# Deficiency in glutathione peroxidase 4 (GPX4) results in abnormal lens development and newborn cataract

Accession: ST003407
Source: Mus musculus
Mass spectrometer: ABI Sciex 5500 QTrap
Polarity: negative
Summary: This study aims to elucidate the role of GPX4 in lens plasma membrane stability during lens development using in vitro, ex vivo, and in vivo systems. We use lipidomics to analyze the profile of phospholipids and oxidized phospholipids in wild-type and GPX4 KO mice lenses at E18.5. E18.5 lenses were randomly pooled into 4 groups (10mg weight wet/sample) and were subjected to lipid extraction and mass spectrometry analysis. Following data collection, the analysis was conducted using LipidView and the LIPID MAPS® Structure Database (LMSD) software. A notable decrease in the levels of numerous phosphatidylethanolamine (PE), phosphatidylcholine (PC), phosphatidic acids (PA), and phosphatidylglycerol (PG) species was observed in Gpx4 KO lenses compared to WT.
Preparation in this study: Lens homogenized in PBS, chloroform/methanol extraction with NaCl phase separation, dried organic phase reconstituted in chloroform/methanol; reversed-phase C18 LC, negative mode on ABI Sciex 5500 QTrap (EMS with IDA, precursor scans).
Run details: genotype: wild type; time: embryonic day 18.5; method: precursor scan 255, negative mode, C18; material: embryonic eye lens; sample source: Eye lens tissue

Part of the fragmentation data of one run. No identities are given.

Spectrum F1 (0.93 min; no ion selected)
324.2|0.18
338.4|1.00
358.7|0.41
388.3|0.14
404.8|0.23
464.8|0.45
532.2|0.73
558.0|0.18
841.4|0.27

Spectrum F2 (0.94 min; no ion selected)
335.1|0.85
349.0|0.62
358.9|1.00
381.9|0.79
398.0|0.24
430.6|0.41
443.2|0.24
449.8|0.82
468.3|0.53

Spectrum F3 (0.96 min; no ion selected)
302.0|0.20
338.3|0.15
359.4|1.00
368.4|0.50
383.0|0.20
417.5|0.30
422.4|0.50
427.8|0.45
512.5|0.10

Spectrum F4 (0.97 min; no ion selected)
302.4|1.00
314.8|0.33
320.1|0.90
340.0|0.43
358.8|0.13
378.9|0.27
386.8|0.27
405.4|0.20
497.2|0.33
513.6|0.20

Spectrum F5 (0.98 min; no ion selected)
301.6|0.56
321.8|0.44
340.7|0.17
358.1|1.00
381.0|0.50
388.0|0.22
396.8|0.56
442.5|0.17
454.7|0.17
513.8|0.44
780.0|0.22

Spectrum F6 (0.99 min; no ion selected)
301.2|0.71
339.1|0.43
358.9|1.00
379.8|0.36
396.5|0.07
405.5|0.64
442.3|0.11
446.2|0.29
462.6|0.25
742.7|0.11

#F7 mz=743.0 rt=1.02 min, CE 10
323.0|0.22
333.0|0.20
343.0|0.18
349.0|0.18
369.0|0.28
375.0|0.25
387.0|0.29
395.0|0.20
400.8|0.18
405.0|0.20
426.9|0.43
429.0|0.18
437.0|0.17
438.9|0.23
460.9|0.27
462.9|0.24
468.8|0.18
478.9|0.32
490.9|0.27
499.0|0.31
512.9|0.23
518.9|0.45
538.9|0.26
540.9|0.24
554.8|0.23
558.9|0.66
580.8|0.18
598.9|0.32
603.0|0.63
618.9|0.38
638.9|0.19
642.9|0.18
683.0|0.58
702.9|0.67
722.8|0.68
742.9|1.00

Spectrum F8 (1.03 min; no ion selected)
361.1|0.60
398.9|0.25
419.0|0.12
441.4|0.12
473.5|0.04
532.0|1.00

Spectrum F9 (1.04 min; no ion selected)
322.0|0.33
358.7|0.38
378.0|0.50
386.9|1.00
424.0|0.17
485.6|0.42
511.6|0.42
533.6|0.25
693.2|0.33

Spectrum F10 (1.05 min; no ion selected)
302.0|0.12
319.0|0.53
342.5|0.12
358.3|1.00
382.0|0.24
397.5|0.65
401.0|0.12
443.1|0.35
483.5|0.06
549.4|0.18

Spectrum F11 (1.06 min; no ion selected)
302.0|0.50
334.5|0.50
338.6|0.88
400.0|1.00
418.4|0.62
450.5|0.25
514.0|0.50
537.5|0.50

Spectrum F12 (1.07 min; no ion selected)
340.7|0.70
354.1|1.00
359.1|0.55
382.1|0.30
400.4|0.25
405.4|0.65
421.4|0.30
491.7|0.25
553.2|0.25

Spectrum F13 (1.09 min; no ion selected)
333.2|0.20
358.2|1.00
378.6|0.60
387.9|0.70
406.0|0.20

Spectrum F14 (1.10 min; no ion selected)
301.2|0.36
319.4|0.09
322.0|0.36
326.5|0.14
341.8|1.00
359.1|0.73
368.5|0.18
404.6|0.55
475.0|0.41
531.8|0.82

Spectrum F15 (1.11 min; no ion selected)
318.7|0.75
324.0|0.14
338.4|0.21
357.8|1.00
378.7|0.50
427.5|0.25
532.2|0.29
814.0|0.43

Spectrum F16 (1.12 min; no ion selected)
357.4|0.40
405.5|0.47
428.5|0.53
450.4|0.33
491.0|1.00
534.0|0.53
777.3|0.20

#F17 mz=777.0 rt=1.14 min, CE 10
303.0|0.22
329.0|0.13
337.0|0.19
345.9|0.20
375.1|0.22
382.9|0.17
391.0|0.24
392.9|0.23
412.9|0.13
428.9|0.16
447.0|0.21
453.0|0.28
460.9|0.14
488.9|0.25
492.9|0.13
512.8|0.16
514.9|0.16
520.9|0.24
533.0|0.23
542.8|0.28
545.0|0.14
552.8|0.15
572.9|0.20
579.0|0.14
588.9|0.20
592.8|0.14
608.9|0.23
636.9|0.24
648.7|0.24
676.8|0.16
696.8|0.27
712.9|0.14
737.0|0.19
738.8|0.29
758.9|0.14
776.9|1.00

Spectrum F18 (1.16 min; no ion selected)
318.0|0.50
423.0|1.00
488.5|0.50

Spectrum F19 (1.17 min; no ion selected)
334.5|0.12
338.4|0.15
362.5|0.06
382.3|0.09
398.6|0.64
409.0|1.00
427.2|0.30

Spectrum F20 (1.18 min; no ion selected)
302.0|1.00
352.0|0.17
358.8|0.96
376.2|0.83
386.4|0.42
398.6|0.50
408.0|0.17
445.5|1.00
532.4|0.21
918.0|0.62

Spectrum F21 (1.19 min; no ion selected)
334.9|0.48
341.2|0.28
359.0|0.83
380.0|0.14
400.3|1.00
418.8|0.69
427.2|0.14
437.7|0.48
447.6|0.31
462.0|0.41
530.4|0.21
693.2|0.14
807.5|0.07

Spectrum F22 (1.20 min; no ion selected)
321.1|1.00
351.1|0.41
358.6|0.32
446.6|0.55
471.7|0.14
490.8|0.45
531.5|0.09
806.0|0.73

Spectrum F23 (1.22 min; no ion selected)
314.3|0.20
342.8|0.67
358.5|0.67
418.8|0.27
427.5|0.27
511.0|0.60
520.5|0.27
743.8|1.00

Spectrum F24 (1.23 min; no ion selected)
301.0|0.32
320.8|0.36
334.8|0.71
358.7|0.11
400.0|1.00
465.1|0.43
494.5|0.29
510.0|0.57

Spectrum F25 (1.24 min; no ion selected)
301.7|0.07
314.3|0.27
320.0|0.44
331.4|0.15
337.0|0.73
358.7|0.22
386.3|1.00
438.2|0.73
444.1|0.34
529.1|0.49
594.4|0.15
762.6|0.29

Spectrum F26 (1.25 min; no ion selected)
340.8|1.00
358.8|0.42
403.0|0.17
462.8|0.19
470.8|0.19
484.4|0.23
532.7|0.17

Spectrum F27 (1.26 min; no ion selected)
322.6|0.39
342.3|0.78
359.2|0.74
366.0|0.78
378.5|0.09
404.8|0.17
521.2|0.35
532.4|1.00
562.0|0.35

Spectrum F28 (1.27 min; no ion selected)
302.6|0.06
342.7|0.08
358.9|1.00
396.5|0.02
405.5|0.15
464.0|0.05

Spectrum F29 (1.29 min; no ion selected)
302.8|0.27
323.7|0.47
342.0|0.67
361.0|1.00
366.8|0.17
405.3|0.20
488.6|0.23
896.0|0.70

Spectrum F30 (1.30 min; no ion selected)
322.2|0.10
360.2|0.71
384.5|0.50
398.0|1.00
404.3|0.43
418.0|0.43
581.8|0.24

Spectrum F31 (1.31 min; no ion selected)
340.0|0.67
404.0|0.67
479.0|0.50
534.8|1.00

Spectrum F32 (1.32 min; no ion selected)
357.1|1.00
363.4|0.75
387.7|0.19
403.3|0.19
483.0|0.75
500.0|0.25
511.8|0.31
573.6|0.75

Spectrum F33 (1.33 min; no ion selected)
314.8|0.11
339.6|0.67
358.9|1.00
389.2|0.22
422.5|0.28

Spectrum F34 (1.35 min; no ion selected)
346.2|0.62
358.6|0.25
428.5|1.00
503.4|0.50

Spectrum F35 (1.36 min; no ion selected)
326.4|0.28
398.3|1.00
419.5|0.08
423.2|0.11
561.4|0.14

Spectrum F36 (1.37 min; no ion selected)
303.5|0.31
339.0|0.97
358.8|0.20
378.9|1.00
385.5|0.17
399.7|0.43
418.8|0.11

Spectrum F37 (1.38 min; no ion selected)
335.2|0.30
341.0|1.00
358.8|0.30
410.0|0.44
424.6|0.26
444.4|0.26

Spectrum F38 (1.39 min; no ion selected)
342.9|1.00
358.8|0.36
382.8|0.36
392.0|0.29
429.8|0.68
464.0|0.29
496.5|0.14
511.1|0.43

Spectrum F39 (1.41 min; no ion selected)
302.6|0.27
314.8|0.36
340.4|1.00
358.5|0.91
378.0|0.18
766.4|0.32

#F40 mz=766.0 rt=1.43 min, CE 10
315.9|0.25
320.3|0.18
355.0|0.22
366.0|0.20
367.0|0.22
375.9|0.15
391.0|0.25
399.9|0.18
408.0|0.24
418.9|0.37
429.0|0.15
430.9|0.18
438.0|0.31
440.9|0.19
461.9|0.20
471.9|0.15
477.9|0.37
502.0|0.18
521.8|0.40
541.9|0.47
551.9|0.29
559.9|0.20
563.5|0.77
565.5|1.00
580.5|0.20
584.3|0.26
662.0|0.41
665.8|0.22
685.9|0.19
707.9|0.23
725.9|0.22
746.0|0.27
746.2|0.36
765.7|0.23
766.0|0.38
766.4|0.82
